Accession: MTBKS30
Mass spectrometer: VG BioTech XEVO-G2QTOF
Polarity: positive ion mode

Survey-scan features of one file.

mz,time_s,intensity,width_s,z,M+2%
675.274,418,5.9e2,1,-,-
969.501,418,6.8e2,1,-,-
453.262,419,1.0e3,1,-,-
1012.527,419,5.8e2,1,-,-
452.261,419,5.3e2,1,-,-
466.233,419,8.7e2,1,1,-
749.382,419,5.8e2,1,-,-
449.231,419,5.1e2,3,-,-
526.232,419,6.9e2,1,-,-
449.216,419,5.7e2,0,-,-
423.287,419,9.2e2,3,-,-
1012.498,419,7.9e2,1,-,-
429.204,419,7.9e2,2,1,-
995.503,420,1.3e3,2,1,18
1012.479,420,7.4e2,3,-,-
1011.466,420,6.2e2,1,-,-
958.556,421,6.2e2,1,-,-
488.306,421,1.4e3,1,-,-
448.215,421,8.7e2,1,-,-
975.577,421,1.2e3,2,-,-
995.495,421,1.3e3,2,-,-
489.304,421,7.7e2,1,-,-
158.002,421,5.9e2,9,-,-
485.251,421,5.1e2,2,-,-
509.227,421,1.1e3,2,-,-
434.243,421,5.2e2,1,-,-
516.333,422,1.4e3,4,1,-
158.960,422,6.3e2,2,-,-
976.571,422,5.9e2,2,-,-
489.300,422,7.0e2,2,-,-
996.491,422,6.9e2,1,-,-
470.260,422,1.2e3,3,-,-
958.559,422,5.9e2,1,-,-
974.582,422,1.0e3,1,-,-
532.327,422,8.9e2,4,-,-
452.248,422,7.1e2,3,-,-
958.543,422,6.4e2,2,-,-
525.229,423,7.5e2,2,1,-
472.278,423,5.9e2,1,1,-
447.223,423,8.0e2,1,-,-
509.232,423,8.6e2,2,1,-
158.962,423,5.1e2,1,-,-
433.231,424,6.4e2,1,-,-
525.219,424,9.6e2,3,-,-
433.240,424,6.4e2,2,-,-
112.017,424,9.7e2,1,-,-
265.157,425,5.1e2,1,-,-
470.257,425,7.2e2,1,-,-
504.301,425,9.3e2,1,-,-
525.222,425,8.6e2,1,-,-
973.544,425,5.6e2,1,-,-
502.280,425,6.6e2,2,1,-
502.291,425,5.7e2,2,-,-
433.233,426,5.8e2,1,-,-
525.234,426,7.0e2,0,-,-
301.173,426,5.3e2,2,-,-
467.246,427,6.6e2,1,-,-
504.294,427,7.9e2,4,-,-
973.527,427,5.8e2,1,-,-
502.276,427,6.8e2,3,-,-
435.251,427,1.2e3,1,-,-
487.268,427,9.5e2,3,-,-
472.279,427,6.9e2,1,-,-
525.226,427,6.8e2,3,-,-
436.249,428,5.7e2,1,-,-
975.544,428,6.8e2,3,-,-
532.329,428,6.9e2,2,-,-
467.241,428,6.3e2,2,1,-
451.248,428,5.8e2,1,-,-
449.233,428,5.5e2,3,-,-
453.273,428,9.7e2,1,-,-
973.528,428,6.6e2,2,-,-
286.186,428,7.5e2,1,-,-
286.189,429,5.6e2,1,-,-
485.256,429,1.3e3,3,1,13
977.556,430,1.1e3,1,1,-
506.311,430,1.1e3,3,-,-
975.559,430,7.9e2,1,-,-
534.347,430,6.8e2,1,-,-
265.160,430,8.4e2,1,-,-
488.304,430,6.6e2,1,1,-
436.259,430,7.1e2,1,-,-
977.576,430,1.5e3,1,-,-
472.276,430,7.9e2,4,-,-
975.548,431,9.9e2,1,-,-
284.173,431,5.5e2,3,-,-
488.296,431,5.4e2,3,-,-
301.179,431,1.9e3,3,-,-
534.341,431,8.7e2,1,-,-
454.265,431,1.5e3,4,-,-
265.156,431,8.9e2,1,1,-
527.238,431,9.0e2,2,-,-
415.221,431,6.5e2,0,-,-
978.550,432,6.8e2,1,-,-
112.014,432,5.5e2,1,-,-
975.566,432,8.7e2,1,-,-
265.156,432,6.6e2,1,-,-
157.999,432,5.2e2,1,-,-
254.085,432,5.5e2,1,-,-
397.208,433,1.3e3,1,-,-
301.176,433,7.0e2,1,-,-
500.292,433,5.8e2,1,-,-
417.239,433,6.7e2,2,-,-
295.203,434,6.8e2,1,-,-
281.153,434,1.6e3,4,-,-
959.501,434,5.5e2,2,-,-
977.444,434,5.2e2,2,1,-
263.142,434,7.7e2,2,-,-
397.216,434,1.7e3,4,-,-
254.088,434,8.3e2,4,-,-
731.344,434,5.5e2,2,-,-
289.161,434,5.2e2,2,-,-
956.512,434,5.6e2,2,-,-
512.297,434,5.6e2,3,1,-
435.256,435,1.1e3,1,-,-
959.471,435,5.5e2,2,-,-
731.847,435,6.0e2,2,-,-
369.210,435,5.5e2,2,-,-
865.453,435,5.3e2,3,-,-
295.203,435,5.7e2,1,-,-
515.330,435,8.9e2,1,-,-
452.260,435,1.6e3,1,-,-
469.253,435,6.2e2,4,-,-
267.169,435,5.8e2,3,-,-
254.083,435,5.6e2,1,-,-
977.483,436,6.5e2,1,-,-
437.267,436,1.7e3,3,1,7
956.543,436,9.0e2,1,-,-
453.256,436,9.2e2,1,-,-
959.496,436,5.1e2,2,-,-
437.278,438,6.6e2,2,-,-
158.003,438,5.5e2,4,-,-
487.281,439,7.7e2,1,-,-
158.961,439,6.2e2,4,-,-
265.159,440,9.6e2,1,-,-
265.153,440,6.9e2,1,-,-
451.242,440,1.3e3,1,-,-
284.172,440,6.1e2,2,-,-
469.249,441,7.6e2,0,-,-
158.005,441,6.2e2,1,-,-
112.020,441,1.1e3,1,-,-
158.001,442,5.5e2,1,-,-
265.156,442,8.2e2,1,-,-
514.318,442,9.5e2,2,1,-
499.242,443,9.7e2,1,-,-
507.207,443,5.7e2,1,-,-
517.252,443,5.6e2,1,2,-
499.234,443,1.6e3,3,-,-
528.245,443,7.2e2,3,-,-
942.558,443,1.7e3,0,-,-
761.376,443,6.4e2,1,-,-
417.246,443,1.7e3,3,-,-
305.125,443,6.0e2,2,-,-
1005.520,443,5.8e2,2,-,-
265.159,443,1.8e3,5,-,-
994.581,443,6.7e2,2,-,-
534.341,443,1.3e3,4,-,-
999.542,443,6.0e2,2,1,-
275.178,443,5.4e2,1,-,-
943.563,443,6.0e2,1,1,-
508.240,443,5.5e2,1,-,-
417.241,444,1.7e3,3,-,-
959.555,444,1.5e3,1,-,-
143.070,444,9.7e2,3,-,-
517.745,444,8.0e2,2,-,-
263.147,444,7.7e2,1,-,-
264.100,444,7.1e2,2,-,-
487.274,444,6.0e2,1,-,-
283.174,444,6.0e2,1,-,-
171.101,444,5.6e2,3,-,-
1016.548,444,1.0e3,2,-,-
960.557,444,9.3e2,3,1,-
518.245,444,8.5e2,2,-,-
508.251,444,7.0e2,1,-,-
943.540,444,7.0e2,2,-,-
762.387,444,6.9e2,2,-,-
1017.536,444,6.4e2,1,-,-
433.231,444,5.8e2,1,-,-
112.020,444,5.7e2,1,-,-
1005.536,444,5.5e2,3,-,-
437.261,444,1.7e3,3,-,-
517.237,444,8.0e2,1,-,-
1006.527,444,6.5e2,1,2,-
1016.515,444,1.3e3,2,-,-
169.086,444,1.2e3,5,-,-
275.181,444,7.3e2,1,-,-
959.568,444,1.5e3,3,-,-
761.886,444,8.3e2,2,1,-
1006.026,444,6.8e2,2,-,-
532.336,444,5.1e2,0,-,-
1016.534,445,1.2e3,1,-,-
517.253,445,1.0e3,2,-,-
528.253,445,6.8e2,1,-,-
451.247,445,6.7e2,2,-,-
265.156,445,1.5e3,1,1,-
517.245,445,1.3e3,1,-,-
285.613,445,8.3e2,5,-,-
535.349,445,6.8e2,1,-,-
285.113,445,7.6e2,1,-,-
761.391,445,6.1e2,1,2,-
